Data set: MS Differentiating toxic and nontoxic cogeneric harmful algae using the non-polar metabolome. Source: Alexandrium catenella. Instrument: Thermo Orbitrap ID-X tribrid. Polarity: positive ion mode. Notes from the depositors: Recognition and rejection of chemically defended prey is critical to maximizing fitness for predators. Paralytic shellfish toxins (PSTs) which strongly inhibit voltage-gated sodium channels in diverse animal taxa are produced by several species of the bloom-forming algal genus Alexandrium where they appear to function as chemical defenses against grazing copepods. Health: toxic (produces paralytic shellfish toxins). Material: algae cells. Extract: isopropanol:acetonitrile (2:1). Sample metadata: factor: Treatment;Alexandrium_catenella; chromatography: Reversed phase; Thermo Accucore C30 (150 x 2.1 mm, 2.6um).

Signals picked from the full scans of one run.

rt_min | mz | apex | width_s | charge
7.32 | 945.694 | 5.1e5 | 4 | -
7.32 | 1331.380 | 4.6e5 | 3 | -
7.33 | 1303.364 | 1.9e6 | 3 | 1
7.33 | 479.392 | 1.3e6 | 12 | -
7.33 | 926.723 | 1.3e6 | 7 | -
7.33 | 1937.459 | 8.9e5 | 3 | 1
7.33 | 1887.444 | 7.6e5 | 3 | 1
7.33 | 1505.142 | 6.8e5 | 6 | 1
7.33 | 1590.460 | 4.2e5 | 2 | -
7.34 | 1327.063 | 1.5e6 | 5 | 1
7.34 | 869.663 | 1.4e6 | 7 | 1
7.34 | 845.655 | 4.5e5 | 6 | -
7.35 | 1811.413 | 4.7e6 | 3 | 1
7.35 | 948.801 | 3.1e6 | 4 | 1
7.35 | 1816.368 | 1.2e6 | 3 | 1
7.35 | 1018.828 | 8.8e5 | 3 | 1
7.35 | 1790.352 | 8.4e5 | 3 | 1
7.35 | 1741.341 | 6.6e5 | 3 | 1
7.35 | 1455.127 | 5.8e5 | 3 | -
7.35 | 493.408 | 4.8e5 | 12 | -
7.36 | 1785.397 | 3.6e6 | 3 | 1
7.36 | 850.692 | 3.2e6 | 3 | 1
7.36 | 922.786 | 2.5e6 | 5 | 1
7.36 | 970.786 | 2.5e6 | 4 | 1
7.36 | 1761.396 | 1.9e6 | 3 | 1
7.36 | 1736.385 | 1.3e6 | 4 | -
7.36 | 1563.143 | 7.4e5 | 4 | 1
7.36 | 935.653 | 7.2e5 | 5 | -
7.36 | 956.754 | 6.5e5 | 4 | -
7.36 | 1767.355 | 5.6e5 | 5 | -
7.36 | 987.666 | 5.4e5 | 5 | -
7.37 | 908.771 | 4.8e6 | 4 | 1
7.37 | 934.807 | 1.4e6 | 4 | 1
7.37 | 1685.366 | 9.7e5 | 3 | 1
7.37 | 1510.154 | 9.2e5 | 3 | 1
7.37 | 867.784 | 9.0e5 | 3 | -
7.37 | 956.783 | 8.5e5 | 4 | -
7.37 | 724.645 | 7.9e5 | 7 | -
7.37 | 1806.485 | 5.1e5 | 3 | -
7.37 | 817.708 | 4.8e5 | 4 | -
7.37 | 436.342 | 4.6e5 | 5 | -
7.38 | 978.870 | 2.1e6 | 3 | 1
7.38 | 952.854 | 1.4e6 | 3 | 1
7.38 | 992.885 | 1.1e6 | 3 | 1
7.38 | 843.648 | 9.8e5 | 4 | -
7.38 | 1691.324 | 5.2e5 | 3 | -
7.38 | 458.420 | 5.0e5 | 10 | -
7.38 | 1018.808 | 4.3e5 | 4 | -
7.39 | 872.771 | 4.5e6 | 3 | 1
7.39 | 913.747 | 2.5e6 | 4 | -
7.39 | 887.732 | 1.5e6 | 3 | -
7.39 | 1447.157 | 1.3e6 | 4 | 1
7.39 | 1136.864 | 1.1e6 | 3 | 1
7.39 | 936.823 | 1.0e6 | 5 | -
7.39 | 1543.112 | 8.7e5 | 3 | 1
7.39 | 800.677 | 8.5e5 | 7 | -
7.39 | 1150.880 | 7.6e5 | 2 | 1
7.39 | 750.661 | 7.4e5 | 4 | -
7.39 | 966.870 | 7.3e5 | 3 | -
7.39 | 1428.984 | 5.8e5 | 3 | 1
7.39 | 820.739 | 4.5e5 | 3 | -
7.39 | 844.738 | 4.4e5 | 3 | -
7.39 | 808.703 | 4.2e5 | 3 | -
7.40 | 968.761 | 4.5e6 | 2 | -
7.40 | 793.632 | 2.2e6 | 3 | 1
7.40 | 816.708 | 2.0e6 | 3 | 1
7.40 | 1036.833 | 1.5e6 | 4 | 1
7.40 | 1186.901 | 1.2e6 | 7 | 1
7.40 | 1575.143 | 8.1e5 | 3 | 1
7.40 | 1160.886 | 7.2e5 | 7 | 1
7.40 | 1536.169 | 7.0e5 | 2 | 1
7.40 | 885.776 | 6.2e5 | 4 | -
7.40 | 898.786 | 5.1e5 | 2 | -
7.41 | 978.754 | 3.1e6 | 3 | 1
7.41 | 924.802 | 2.4e6 | 4 | -
7.41 | 845.663 | 1.1e6 | 2 | 1
7.41 | 1644.124 | 9.6e5 | 4 | 1
7.41 | 1113.861 | 6.0e5 | 8 | -
7.41 | 1661.364 | 5.6e5 | 4 | 1
7.41 | 842.714 | 4.7e6 | 4 | 1
7.41 | 1505.015 | 3.7e6 | 3 | 1
7.41 | 919.758 | 3.4e6 | 4 | -
7.41 | 956.791 | 1.7e6 | 7 | 1
7.41 | 912.793 | 1.1e6 | 2 | -
7.41 | 1819.386 | 1.0e6 | 7 | -
7.41 | 1530.078 | 4.7e5 | 6 | 1
7.41 | 911.653 | 4.1e5 | 3 | -
7.42 | 946.785 | 1.6e6 | 4 | 1
7.42 | 961.668 | 6.4e5 | 7 | -
7.43 | 1890.463 | 7.0e5 | 6 | -
7.44 | 1787.411 | 4.9e6 | 4 | 1
7.44 | 996.802 | 3.2e6 | 5 | 1
7.44 | 1307.016 | 2.2e6 | 4 | 1
7.44 | 595.472 | 1.9e6 | 3 | -
7.44 | 1405.111 | 1.7e6 | 5 | 1
7.44 | 981.765 | 1.4e6 | 3 | 1
7.44 | 1868.400 | 1.3e6 | 4 | -
7.44 | 1216.387 | 1.0e6 | 4 | 1
7.44 | 983.810 | 5.7e5 | 9 | -
7.45 | 173.449 | 2.1e6 | 4 | -
7.45 | 1761.397 | 2.0e6 | 3 | 1
7.45 | 1785.398 | 1.4e6 | 4 | 1
7.45 | 712.645 | 1.1e6 | 4 | -
7.45 | 982.786 | 9.3e5 | 6 | -
7.45 | 892.759 | 7.3e5 | 3 | -
7.45 | 918.813 | 5.3e5 | 3 | -
7.46 | 892.797 | 4.3e6 | 4 | 1
7.46 | 902.724 | 3.7e6 | 4 | 1
7.46 | 826.692 | 3.1e6 | 3 | 1
7.46 | 852.708 | 2.6e6 | 4 | 1
7.46 | 1817.372 | 9.5e5 | 2 | -
7.46 | 1711.382 | 9.0e5 | 7 | -
7.46 | 1379.383 | 7.5e5 | 6 | 1
7.46 | 1844.393 | 7.1e5 | 4 | 1
7.46 | 932.589 | 4.6e5 | 4 | -
7.47 | 1737.397 | 2.0e6 | 3 | 1
7.47 | 893.663 | 2.0e6 | 5 | -
7.47 | 866.781 | 1.7e6 | 5 | 1
7.47 | 1393.121 | 1.2e6 | 4 | 1
7.47 | 1869.403 | 1.1e6 | 5 | 1
7.47 | 1842.385 | 1.1e6 | 2 | -
7.47 | 1687.379 | 9.9e5 | 3 | 1
7.47 | 983.789 | 9.5e5 | 6 | -
7.47 | 1891.470 | 8.1e5 | 6 | -
7.47 | 1850.845 | 6.3e5 | 6 | -
7.48 | 1572.996 | 7.0e5 | 4 | -
7.48 | 1685.367 | 6.5e5 | 2 | 1
7.49 | 1068.802 | 3.6e6 | 4 | 1
7.49 | 815.547 | 3.6e6 | 5 | 1
7.49 | 1544.093 | 3.3e6 | 4 | 1
7.49 | 842.724 | 2.8e6 | 3 | 1
7.49 | 1018.786 | 2.0e6 | 4 | 1
7.49 | 1430.046 | 1.9e6 | 3 | 1
7.49 | 1712.385 | 9.5e5 | 7 | 1
7.49 | 1577.159 | 8.2e5 | 5 | -
7.49 | 916.668 | 5.7e5 | 2 | -
7.49 | 822.755 | 5.2e5 | 3 | -
7.50 | 478.389 | 3.4e6 | 7 | 1
7.50 | 776.677 | 2.2e6 | 4 | 1
7.50 | 1077.867 | 1.5e6 | 3 | -
7.50 | 1076.864 | 1.4e6 | 3 | -
7.50 | 902.652 | 1.1e6 | 3 | -
7.50 | 834.755 | 8.3e5 | 3 | 1
7.50 | 1050.848 | 8.0e5 | 10 | -
7.50 | 1430.999 | 6.5e5 | 4 | 1
7.50 | 1026.813 | 6.3e5 | 6 | -
7.51 | 738.661 | 4.3e6 | 4 | 1
7.51 | 819.648 | 2.6e6 | 4 | 1
7.51 | 764.677 | 2.5e6 | 4 | 1
7.51 | 1062.849 | 1.9e6 | 3 | 1
7.51 | 1570.048 | 1.8e6 | 6 | 1
7.51 | 808.739 | 1.0e6 | 3 | 1
7.51 | 982.807 | 8.4e5 | 9 | -
7.51 | 734.588 | 7.6e5 | 3 | 1
7.51 | 1409.939 | 6.3e5 | 2 | -
7.52 | 997.726 | 1.2e6 | 3 | 1
7.52 | 948.801 | 9.5e5 | 4 | -
7.52 | 1738.498 | 5.2e5 | 2 | -
7.52 | 971.710 | 4.7e5 | 3 | -
7.52 | 750.661 | 4.1e5 | 2 | -
7.53 | 950.817 | 4.0e6 | 12 | 1
7.53 | 897.694 | 2.8e6 | 3 | 1
7.53 | 836.749 | 2.7e6 | 3 | 1
7.53 | 886.692 | 2.6e6 | 4 | 1
7.53 | 920.770 | 2.2e6 | 3 | 1
7.53 | 936.766 | 2.0e6 | 4 | 1
7.53 | 923.854 | 1.4e6 | 3 | 1
7.53 | 860.677 | 1.4e6 | 2 | 1
7.53 | 1407.138 | 1.3e6 | 3 | 1
7.53 | 1034.838 | 1.1e6 | 8 | 1
7.53 | 884.735 | 8.8e5 | 4 | 1
7.53 | 923.790 | 4.9e5 | 4 | -
7.53 | 493.408 | 4.9e5 | 5 | -
7.53 | 967.815 | 4.5e5 | 2 | -
7.53 | 750.559 | 4.2e5 | 6 | -
7.53 | 871.679 | 2.9e6 | 7 | 1
7.53 | 960.859 | 2.6e6 | 4 | 1
7.53 | 937.870 | 1.2e6 | 3 | 1
7.53 | 974.875 | 1.0e6 | 5 | 1
7.53 | 1591.175 | 7.1e5 | 6 | 1
7.53 | 896.740 | 5.7e5 | 3 | -
7.53 | 910.750 | 5.1e5 | 3 | 1
7.53 | 966.812 | 4.4e5 | 4 | -
7.53 | 873.754 | 4.3e5 | 3 | -
7.53 | 1822.411 | 4.3e5 | 3 | -
7.54 | 1000.833 | 4.8e6 | 4 | 1
7.54 | 947.710 | 4.2e6 | 4 | 1
7.54 | 921.694 | 3.6e6 | 3 | 1
7.54 | 878.723 | 3.5e6 | 4 | 1
7.54 | 970.786 | 3.2e6 | 3 | 1
7.54 | 1792.447 | 1.8e6 | 3 | -
7.54 | 969.764 | 1.6e6 | 5 | -
7.54 | 1817.455 | 1.2e6 | 3 | -
7.54 | 934.844 | 1.1e6 | 4 | 1
7.54 | 1819.467 | 5.6e5 | 3 | -
7.54 | 1294.403 | 5.3e5 | 2 | -
7.54 | 1797.401 | 5.3e5 | 2 | -
7.55 | 1444.062 | 2.0e6 | 4 | 1
7.55 | 1841.459 | 1.4e6 | 3 | 1
7.55 | 954.754 | 1.3e6 | 7 | 1
